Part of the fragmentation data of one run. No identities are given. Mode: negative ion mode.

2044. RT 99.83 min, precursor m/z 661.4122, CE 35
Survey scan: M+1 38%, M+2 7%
194.1855 35
371.0320 22
371.0615 26
401.4354 21
401.4741 35
482.1315 31
482.2713 26
525.7954 19
525.8730 23
537.2717 25
537.3778 23
539.2031 28
539.3514 49
615.4098 100
615.6358 20
616.4598 19
616.8096 25
650.2436 32

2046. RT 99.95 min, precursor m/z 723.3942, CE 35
185.9830 19
186.0150 18
220.2775 26
256.2318 21
324.8759 39
334.8731 58
337.1626 24
408.9795 17
409.0689 20
409.2890 74
415.4258 19
480.3398 23
526.0775 26
543.3302 18
557.0367 19
650.1499 22
650.2454 28
674.3175 20
690.6612 100

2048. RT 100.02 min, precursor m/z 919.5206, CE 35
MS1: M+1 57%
487.2708 4
505.2814 8
755.4747 5
773.4860 100

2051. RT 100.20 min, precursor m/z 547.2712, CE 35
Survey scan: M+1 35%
237.2699 5
281.1009 4
281.1667 4
281.1963 6
300.1319 5
300.2404 5
315.7236 7
338.0718 4
338.0985 8
341.1703 5
341.2108 20
356.2008 12
357.2073 35
369.2060 11
379.1511 7
425.0160 10
425.1577 4
435.4872 5
439.9741 4
442.0124 19
502.1264 4
502.2864 13
522.3327 4
528.9234 4
529.2599 100
529.3644 6
529.4447 4
529.5059 4

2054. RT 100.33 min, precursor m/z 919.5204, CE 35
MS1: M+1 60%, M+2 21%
431.2441 2
487.2702 3
505.2808 9
506.2863 5
690.6513 4
755.4793 3
756.4764 5
773.4860 78
774.4887 100
850.0282 2

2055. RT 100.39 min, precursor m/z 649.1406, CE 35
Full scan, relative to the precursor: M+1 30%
180.7982 32
195.8994 38
195.9100 46
263.7840 42
263.8094 33
306.1349 42
306.1570 38
350.8625 34
356.3349 34
368.1035 44
368.2705 33
381.0338 36
381.0588 53
409.2795 100
441.8881 32
442.1373 40
471.1837 35
471.3101 50
480.2775 34
484.9259 34
485.0321 36
502.2765 53
502.4101 34
502.7054 34
502.9940 36
503.1201 41
526.1867 90
605.1516 93

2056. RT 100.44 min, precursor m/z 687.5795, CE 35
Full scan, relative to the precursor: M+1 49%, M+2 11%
204.9492 31
205.0117 51
211.9425 43
280.2362 100
330.9167 36
334.8572 78
381.0457 100
394.6539 78
397.6751 39
403.1436 32
403.1740 32
403.2720 31
420.7425 41
485.8141 44
485.9849 47
486.0922 52
486.1331 46
525.8538 35
525.9868 31
526.2867 49
552.2896 32
552.4550 32
581.7628 32
595.1017 50
595.6473 39
596.4647 35
599.6130 34
613.5793 51

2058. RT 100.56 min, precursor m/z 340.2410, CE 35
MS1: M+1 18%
123.0006 9
149.1394 11
149.1531 11
156.9176 15
165.1080 10
165.1141 9
172.2227 9
183.0122 100
184.0199 55
184.2117 9
184.2287 8
253.8571 12
255.2063 8
255.2502 8
255.2640 10
269.7577 9
275.2377 35
287.2750 9
287.3354 12
290.8056 20
295.2635 41
295.2907 8
319.8798 9
320.0129 11
321.2255 88
325.0068 26
331.6811 12
334.8633 22

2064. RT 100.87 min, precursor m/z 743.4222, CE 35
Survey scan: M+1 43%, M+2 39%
217.1037 3
232.1159 3
238.7479 3
240.2180 4
244.7551 3
250.7827 3
253.2172 8
255.2313 8
277.2164 12
278.2201 7
279.2322 16
381.0539 5
409.2809 7
411.8654 3
412.2108 100
413.0346 4
413.2146 15
416.2857 3
433.0863 3
459.3036 4
505.2579 34
505.9183 4
506.2601 55
507.2734 73
534.2446 4
561.6805 3
561.8567 4
696.0245 4

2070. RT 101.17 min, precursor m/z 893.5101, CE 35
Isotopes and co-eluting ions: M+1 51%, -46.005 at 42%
236.2815 31
299.3693 21
334.8337 24
334.8708 32
343.1818 35
343.2880 21
345.0749 22
401.2914 21
409.2886 75
409.4187 20
478.3468 32
491.3523 23
491.5121 23
524.5720 29
533.2729 29
533.4058 23
533.4502 30
581.2945 23
611.5118 23
611.6323 26
615.2136 25
615.4929 25
663.4230 35
741.5172 20
741.9825 28
849.3802 25
850.0345 100
885.2083 28

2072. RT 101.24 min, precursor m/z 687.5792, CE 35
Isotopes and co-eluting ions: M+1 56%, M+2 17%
194.8081 20
218.2552 23
252.7361 19
253.2073 18
253.3180 16
255.2339 62
270.3049 21
279.2090 25
279.2332 83
280.2364 100
281.2386 41
293.1539 16
332.3073 16
376.3683 19
496.4545 18
502.2235 16
502.3095 50
526.0289 18
528.1398 17
528.5295 19
530.3575 17
552.3823 26
554.1458 16
581.5335 27
581.7418 17
597.9562 21
603.9199 16
649.5626 24

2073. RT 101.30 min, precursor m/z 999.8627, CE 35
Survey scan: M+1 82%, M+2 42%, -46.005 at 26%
282.8028 22
334.8624 31
353.2520 18
353.3199 35
358.8025 20
476.8795 18
476.9386 28
525.9680 20
571.4330 22
581.7555 22
678.0972 21
678.1853 22
678.2433 19
691.0336 22
736.6916 100
737.0536 23
756.7761 21
756.9759 27
769.5057 26
770.0962 21
789.3257 30
789.6442 34
850.0240 36
993.1770 34

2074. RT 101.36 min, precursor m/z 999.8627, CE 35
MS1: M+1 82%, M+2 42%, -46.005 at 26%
290.2637 42
292.0270 31
308.8856 57
317.3500 32
339.0541 35
381.0345 56
397.4802 32
409.2779 100
432.2589 36
434.7555 51
480.4336 78
551.1681 57
551.3186 54
552.3763 32
581.3463 36
589.7726 35
589.8861 53
590.4814 32
663.2631 36
677.4542 33
678.2336 36
687.5174 48
792.5184 53
796.2341 48
931.5908 46
931.8067 47
932.1476 42

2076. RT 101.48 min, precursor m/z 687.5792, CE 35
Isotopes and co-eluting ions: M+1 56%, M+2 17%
178.1958 34
178.2290 28
235.1310 32
235.1422 28
248.1098 22
262.7214 25
262.7902 28
270.1906 41
380.9146 33
381.0373 41
381.0726 55
392.7052 26
392.8126 28
392.8875 34
404.9049 38
441.8118 34
442.0079 45
460.8640 22
480.4804 77
526.0677 28
526.1301 26
526.1932 95
581.5795 100
581.7809 25
607.1957 30
673.9808 31

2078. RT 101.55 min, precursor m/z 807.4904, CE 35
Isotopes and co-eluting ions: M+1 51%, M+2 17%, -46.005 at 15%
260.8058 42
284.9987 54
290.8735 48
305.0869 46
381.0505 100
406.6755 49
409.2614 32
409.2876 45
409.4164 35
442.1135 42
447.9314 41
448.0532 35
469.4752 33
469.7301 37
482.4460 66
504.9525 71
552.1927 34
581.9437 39
625.0187 45
625.1521 33
637.7965 47
637.9005 36
650.0509 38
711.5920 32
720.3787 38
780.5212 37
801.0284 37
801.7490 30

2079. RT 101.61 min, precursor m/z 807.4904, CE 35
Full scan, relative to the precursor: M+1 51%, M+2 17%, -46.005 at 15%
234.2915 32
244.8987 33
249.2551 28
249.2902 43
261.9993 73
268.1833 32
269.8091 29
308.2153 28
308.2828 29
308.3141 29
309.8412 35
309.8628 42
332.0005 29
381.0432 72
446.8568 28
469.2289 29
483.6589 40
485.1521 28
485.4488 32
515.6707 68
526.2306 100
526.3363 38
547.9678 28
613.7190 32
649.9951 66
788.1146 32
789.2972 95
799.1275 43

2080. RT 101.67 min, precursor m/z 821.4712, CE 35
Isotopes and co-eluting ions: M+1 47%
245.7992 41
252.0506 40
262.1832 67
266.1751 47
266.2651 40
274.1687 38
313.7436 50
328.0103 48
379.7330 91
423.7475 53
423.8088 51
442.1545 55
443.0810 57
480.1802 42
495.5881 51
513.2668 40
513.5419 75
571.9902 40
572.3280 42
674.4675 100
678.8641 53
689.0928 52
689.3494 38
690.0378 39
694.9613 59
730.0336 41

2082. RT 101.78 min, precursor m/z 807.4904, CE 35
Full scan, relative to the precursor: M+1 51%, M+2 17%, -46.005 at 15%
247.7871 41
263.1108 31
272.9400 29
273.0181 30
294.1697 32
322.2506 29
322.3133 32
323.4008 59
334.8570 70
381.0367 70
401.9227 31
409.2788 100
442.0288 34
465.4953 34
486.7202 28
502.2993 37
546.1737 30
552.3345 27
580.8792 33
621.8955 46
649.4206 28
649.7819 37
662.5617 29
724.1803 37
736.7311 44
736.8278 39
784.1477 65
789.3022 76

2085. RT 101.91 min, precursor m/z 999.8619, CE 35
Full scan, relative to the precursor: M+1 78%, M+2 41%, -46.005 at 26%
348.0147 46
348.0648 36
348.2341 33
348.3448 31
409.1554 33
409.2979 79
422.2443 31
434.4855 38
434.5139 33
480.1299 32
480.1958 28
480.3204 34
480.4475 91
526.1581 30
526.1995 83
581.5817 100
650.0017 46
650.5226 33
677.6044 27
736.6554 57
789.3334 99
849.9691 41
850.0731 38
880.7450 36
893.5433 30
939.9271 35
940.5421 47
941.1313 27

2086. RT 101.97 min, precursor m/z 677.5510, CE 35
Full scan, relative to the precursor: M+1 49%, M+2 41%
214.1317 31
314.9782 27
315.7267 51
409.2739 100
422.3579 23
422.5074 29
528.5657 28
623.2754 22
623.5028 21

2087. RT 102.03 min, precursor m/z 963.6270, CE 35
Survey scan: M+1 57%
302.6848 35
302.7159 29
333.0477 40
335.1345 38
356.3806 32
358.7098 27
382.4036 47
382.6876 32
395.2887 37
395.3979 28
416.3850 41
441.8719 44
459.2830 30
480.3753 44
578.8837 30
581.2014 28
581.2996 45
610.2195 31
610.4032 47
710.8214 40
711.6396 29
741.8821 42
742.0310 29
789.3195 100
831.0483 47
836.5037 53
836.8725 29

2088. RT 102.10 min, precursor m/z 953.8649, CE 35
279.9671 4
287.1010 5
287.1391 4
287.1892 4
318.3363 7
351.8593 5
351.9246 4
352.3793 4
352.4228 5
500.7680 6
531.8098 7
581.5577 11
613.7622 5
615.4241 5
615.6086 5
634.7206 4
699.4443 4
699.5613 100
764.6688 4
936.9852 4
937.2262 4
937.8284 80
938.2256 5

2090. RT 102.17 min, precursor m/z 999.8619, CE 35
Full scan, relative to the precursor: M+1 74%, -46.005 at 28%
269.9024 36
334.8630 66
336.8061 57
342.8776 36
380.8833 40
381.0529 91
522.2659 36
526.1245 35
538.7979 33
538.9409 39
562.0328 47
562.2416 42
581.5292 28
581.7741 50
650.4866 31
690.1461 44
737.7950 34
811.4041 46
811.8185 33
850.0270 100

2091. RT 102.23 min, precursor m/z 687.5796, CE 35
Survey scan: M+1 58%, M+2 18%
255.2337 34
274.0460 12
279.2119 13
279.2339 88
280.1307 11
280.2368 100
280.2979 11
314.2393 13
314.2889 14
314.3718 13
340.4224 14
380.9808 15
381.0594 32
424.2640 16
448.7883 17
475.1627 14
502.2921 26
526.2466 31
619.1992 13
619.4597 16
648.8762 12
649.0594 17

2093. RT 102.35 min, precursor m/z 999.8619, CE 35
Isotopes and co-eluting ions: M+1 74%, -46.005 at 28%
276.3407 31
324.0756 48
355.6581 40
355.6964 32
356.3555 33
381.0528 76
381.1201 29
405.2624 30
408.9269 27
409.2784 100
436.4680 34
575.5588 30
575.7221 32
649.9180 39
721.3717 44
721.9875 38
910.9354 31
911.3724 40
928.4424 34
928.8265 34

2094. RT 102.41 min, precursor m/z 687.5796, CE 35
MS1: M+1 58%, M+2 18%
228.2667 30
254.2513 34
254.2636 30
264.2425 26
272.7654 23
371.7216 26
373.7402 27
373.9084 27
409.2863 100
432.9715 44
503.8523 33
503.9526 29
510.4829 59
581.3013 32
585.2134 30
585.2632 33
585.6453 30
650.2571 33

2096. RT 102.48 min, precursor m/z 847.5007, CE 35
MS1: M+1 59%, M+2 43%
683.4550 4
701.4635 100

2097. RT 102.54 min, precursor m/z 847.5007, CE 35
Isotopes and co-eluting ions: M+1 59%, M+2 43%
683.4561 3
701.4634 100
702.4670 33

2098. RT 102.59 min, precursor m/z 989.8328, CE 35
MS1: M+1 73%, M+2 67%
315.7131 25
315.7326 52
326.8385 21
326.8899 24
327.0014 23
381.0508 42
409.2802 100
441.0328 32
441.0901 26
441.2064 40
652.0717 23
652.2002 27
693.9194 67
729.9456 35
730.1746 21
746.2816 28
797.5467 53
797.6355 46

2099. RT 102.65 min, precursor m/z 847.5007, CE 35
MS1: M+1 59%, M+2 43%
315.7386 2
409.2864 4
684.4542 5
701.4647 21
702.4672 100
703.4709 35

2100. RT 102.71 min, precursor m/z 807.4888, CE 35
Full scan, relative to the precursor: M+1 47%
225.2180 33
227.1703 44
248.7259 38
262.1107 39
262.1252 43
263.1666 70
265.0134 38
265.0330 55
266.1580 31
287.2390 47
379.1456 37
379.2452 56
403.9509 32
409.2430 38
409.2749 37
456.0443 46
456.1746 46
456.3394 40
477.5362 47
502.2894 100
519.7909 38
552.0575 43
552.4582 32
566.0279 34
638.8436 40
719.8529 59
785.8270 52
789.2988 97

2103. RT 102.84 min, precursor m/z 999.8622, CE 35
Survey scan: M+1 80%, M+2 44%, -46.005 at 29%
334.8634 100
381.4001 32
412.8997 49
412.9707 37
413.0238 33
468.3402 38
468.3867 33
468.4531 36
477.1599 31
480.1652 30
480.5869 30
484.9031 35
486.2824 55
490.6559 35
502.2954 55
632.5419 39
632.6733 32
635.0624 43
635.1221 41
658.1950 32
777.5276 39
777.7853 41
777.9656 44
789.3104 88
789.4926 42

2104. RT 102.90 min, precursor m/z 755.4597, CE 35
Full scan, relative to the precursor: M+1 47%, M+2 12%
208.9523 10
215.9166 11
230.9562 10
275.8371 11
300.3070 10
349.0575 11
351.0956 11
409.2547 13
409.2802 17
442.1574 12
461.9921 9
472.2975 9
472.3481 12
472.4141 12
475.9011 10
494.6618 10
526.0999 9
559.3428 10
612.0889 9
686.0914 9
686.4871 23
689.8597 11
690.5923 10
690.6628 11
701.5407 34
709.0994 11
709.4557 100
751.4182 12

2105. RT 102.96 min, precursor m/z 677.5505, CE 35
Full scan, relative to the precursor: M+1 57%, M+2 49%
249.2113 30
249.2253 36
269.0360 34
271.2408 26
287.8742 26
287.9412 24
291.8758 26
334.8473 54
334.8546 52
353.7446 37
360.1687 25
381.0388 84
409.2617 100
441.9891 32
442.0172 42
493.4209 25
493.6039 25
497.5891 25
497.9494 23
501.8932 23
502.2712 80
550.8121 24
635.4000 27
635.7770 24

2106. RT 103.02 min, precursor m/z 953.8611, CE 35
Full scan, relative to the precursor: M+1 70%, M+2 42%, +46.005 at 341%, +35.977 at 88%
283.3095 35
284.3303 31
294.7037 32
294.7782 31
334.8592 88
380.9557 33
381.0464 100
395.1078 53
417.4738 37
433.4315 40
434.2292 30
443.5142 31
526.4396 35
536.0785 52
581.4941 29
651.9371 45
678.0474 46
721.8375 56
728.5946 32
728.6909 30

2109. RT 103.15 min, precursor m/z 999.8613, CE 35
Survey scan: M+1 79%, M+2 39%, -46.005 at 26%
279.7590 27
313.2148 31
313.2291 29
334.8459 43
334.8847 31
337.1921 40
381.0397 90
384.2695 43
384.3362 30
404.7750 34
406.1896 28
427.0204 36
427.1590 31
431.9221 29
432.0242 29
480.3674 29
480.4611 58
502.2778 86
525.9521 30
581.8730 29
650.1038 30
749.3843 34
749.6337 40
767.5272 35
767.7283 29
789.2863 100

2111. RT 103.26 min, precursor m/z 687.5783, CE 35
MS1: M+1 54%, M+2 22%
233.1473 31
235.0827 33
235.0995 47
235.1263 26
251.8806 32
263.9635 43
296.1332 41
296.1611 28
329.8047 64
364.9011 36
368.8110 30
378.8514 28
379.1252 28
460.1154 33
485.2892 45
502.2941 100
594.6594 35
594.8072 47
613.3878 46
639.2487 37
639.2960 32
649.7495 31
650.2565 35
650.2930 33

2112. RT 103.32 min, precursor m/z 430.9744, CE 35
118.8987 4
122.9215 3
122.9514 3
123.0620 6
160.8867 4
168.9892 29
173.1852 4
173.2146 5
178.2129 4
184.1745 4
196.2503 4
237.0675 7
280.9833 48
319.9597 5
324.1863 4
346.0272 4
346.0592 5
394.1936 12
397.1783 8
397.3006 4
409.2722 10
412.2069 100
412.2541 3
413.2065 23
415.1214 5
415.1902 18
429.0426 5
429.1664 4

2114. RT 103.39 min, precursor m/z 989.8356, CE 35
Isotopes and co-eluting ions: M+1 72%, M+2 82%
334.8627 63
371.0377 25
381.0536 100
395.2867 37
409.2779 68
464.0526 26
464.1308 31
464.2645 27
526.7517 31
579.2048 40
581.6732 39
585.9079 41
586.0595 49
606.8002 30
606.9986 41
653.8927 26
654.0169 42
662.4402 26
662.8253 31
665.0302 60
691.2561 46
691.4124 26
736.8010 40
850.0017 85
850.7753 31
920.2341 42
920.8748 34
921.4668 28

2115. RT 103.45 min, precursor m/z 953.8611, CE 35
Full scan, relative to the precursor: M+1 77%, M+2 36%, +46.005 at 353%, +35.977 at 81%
363.0796 9
381.0529 33
388.7270 9
409.2803 38
416.6810 10
426.5147 18
443.5215 8
455.7768 10
460.4503 11
480.2770 11
480.4034 8
502.2946 19
613.7238 8
681.9220 9
682.1419 15
689.9463 14
690.1642 8
690.3425 11
696.9844 13
697.0607 16
699.5601 55
700.5637 77
849.4502 9
850.0374 19
919.3864 10
920.8838 12
937.8334 17
938.8331 100

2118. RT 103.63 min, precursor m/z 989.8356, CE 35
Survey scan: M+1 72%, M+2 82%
315.7102 53
340.1085 33
361.0344 35
381.0333 75
405.2017 36
409.2499 44
409.2782 41
443.3579 36
448.3733 34
449.3745 33
480.4201 58
502.2804 77
516.6686 47
516.7730 43
525.6739 39
569.8301 39
570.1222 33
581.2726 41
581.5550 100
649.4957 38
650.1243 36
662.4259 39
726.3090 39
736.7333 48
738.4325 34
739.0521 34
739.6909 33
739.8813 32

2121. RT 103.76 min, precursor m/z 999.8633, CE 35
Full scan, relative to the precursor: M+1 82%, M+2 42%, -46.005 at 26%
265.1068 27
334.8695 49
381.0526 66
402.0259 28
402.1893 29
438.7636 27
447.8197 44
502.1408 23
502.2884 72
536.3847 30
551.3605 37
551.6938 28
581.1641 26
598.6025 31
642.3729 31
642.7603 30
649.6443 28
649.7884 25
651.7435 32
689.9031 25
690.3637 25
745.3255 28
745.4792 24
780.6271 25
850.0226 100
920.8564 88
949.7991 28
974.0689 32

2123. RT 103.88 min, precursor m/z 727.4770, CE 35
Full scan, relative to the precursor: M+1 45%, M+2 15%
245.1640 16
256.1431 18
295.0685 15
348.7392 18
381.0474 15
381.0777 18
394.6913 18
409.2730 29
409.3091 21
425.0144 16
425.0494 16
442.0498 26
468.0673 24
470.6585 17
478.4146 15
480.4501 42
502.2854 23
502.3383 22
526.2044 47
526.4913 15
552.5126 22
581.4418 100
581.6483 55
613.9620 29
650.0646 41
671.5485 18
690.6368 28
715.2612 26

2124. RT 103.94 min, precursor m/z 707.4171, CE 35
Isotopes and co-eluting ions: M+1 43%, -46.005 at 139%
237.0050 33
237.0883 28
381.0634 69
409.2868 100
414.8512 47
417.3224 26
443.2422 32
443.3096 48
455.9524 31
456.1194 38
456.1723 29
462.7683 33
506.5376 34
526.1081 35
541.0484 30
541.4062 34
541.5052 27
557.1525 64
581.8134 27
613.5995 31
637.2931 28
637.4945 26
649.8411 27
666.6583 26
666.9644 40

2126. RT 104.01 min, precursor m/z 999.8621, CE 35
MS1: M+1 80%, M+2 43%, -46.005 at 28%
381.0584 62
381.1069 27
409.2816 64
432.7503 50
440.9196 26
480.2723 30
525.8831 29
526.3958 21
526.4257 23
531.9843 36
544.9065 28
679.2900 34
679.6542 23
710.9670 21
711.1032 22
724.6066 25
725.0492 21
736.4084 28
737.0491 24
801.2142 36
803.2487 36
803.7278 22
849.7084 29
850.0321 100
850.4384 26
954.6707 60

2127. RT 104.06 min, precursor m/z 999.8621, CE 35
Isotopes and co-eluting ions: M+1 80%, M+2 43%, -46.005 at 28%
334.8521 47
334.8695 72
394.6795 57
421.4535 47
429.7686 41
429.8499 37
504.0382 54
526.0368 44
535.0363 38
607.9354 33
608.0764 63
615.8498 71
616.1844 33
616.3803 43
779.6298 34
780.5479 52
920.8713 100

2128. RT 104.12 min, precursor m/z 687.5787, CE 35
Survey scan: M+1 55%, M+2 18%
255.1976 9
255.2337 36
279.2332 100
280.2368 98
288.1998 9
293.2271 10
354.8272 9
354.9593 9
357.7096 20
378.9350 12
380.0363 9
380.1203 8
409.2771 26
604.4598 10
604.7549 10
628.6661 10
629.0183 14
641.2596 11
641.5751 31
680.5270 9
680.5657 9
680.6773 11

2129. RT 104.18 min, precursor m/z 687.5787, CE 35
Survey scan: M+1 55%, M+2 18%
182.1443 33
182.1765 42
185.1881 48
218.2669 37
264.0591 37
315.7350 100
372.0193 41
372.0640 35
372.1086 38
387.3988 36
397.7589 79
409.2928 93
414.0802 50
477.3260 49
477.4278 40
480.2714 43
480.3739 39
486.3937 48
632.5581 45
651.9346 39
652.3445 66
664.9631 56
678.0280 61
678.1760 43
678.3826 38

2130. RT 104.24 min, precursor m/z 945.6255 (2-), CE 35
356.4726 78
381.0531 84
391.2723 43
409.2880 100
425.4558 37
441.8667 46
517.6515 35
526.2075 61
526.3378 38
535.1908 66
603.0580 43
606.2662 37
733.8682 36
846.4935 35
850.0476 99
917.4916 46
920.9043 75
924.5282 44
924.7365 36
1142.4265 41
1316.3461 37
1316.7401 37
1330.3329 46
1543.9508 71
1578.5704 83
1639.9578 47
1704.3003 35
1841.7379 85

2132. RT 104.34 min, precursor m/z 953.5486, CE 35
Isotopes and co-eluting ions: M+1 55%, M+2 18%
286.8955 49
286.9355 28
334.8681 51
392.3520 35
392.4542 36
394.6709 85
460.2940 36
469.8999 41
470.1957 65
510.9466 57
524.7625 39
589.1561 36
650.3232 42
654.0259 36
738.3741 44
834.6859 31
835.4111 33
835.5792 38
850.0516 100
910.7068 39
911.1138 37

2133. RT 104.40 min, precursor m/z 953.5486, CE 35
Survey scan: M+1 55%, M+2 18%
253.1687 3
253.1938 3
295.3123 2
295.3362 4
346.2159 3
361.3160 2
361.4060 4
450.7247 3
451.7895 4
506.2779 4
526.3502 2
551.3730 2
552.8582 3
552.9423 3
620.1246 4
620.1813 2
650.1729 3
691.1198 3
698.6301 3
699.4492 3
699.5609 100
700.5609 17
701.2465 3
720.6961 3
720.8151 3
937.2268 3
937.8297 74
938.8356 23

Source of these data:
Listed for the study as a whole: Petroselinum crispum, blank sample
Mass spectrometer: LTQ-FT (Thermo Fisher Scientific)
Sample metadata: tissue: shoot; treatment: greenhouse grown, 15N labeled; organism: Petroselinum crispum; cultivar: Paramount
Data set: LC-MS analysis of parsley
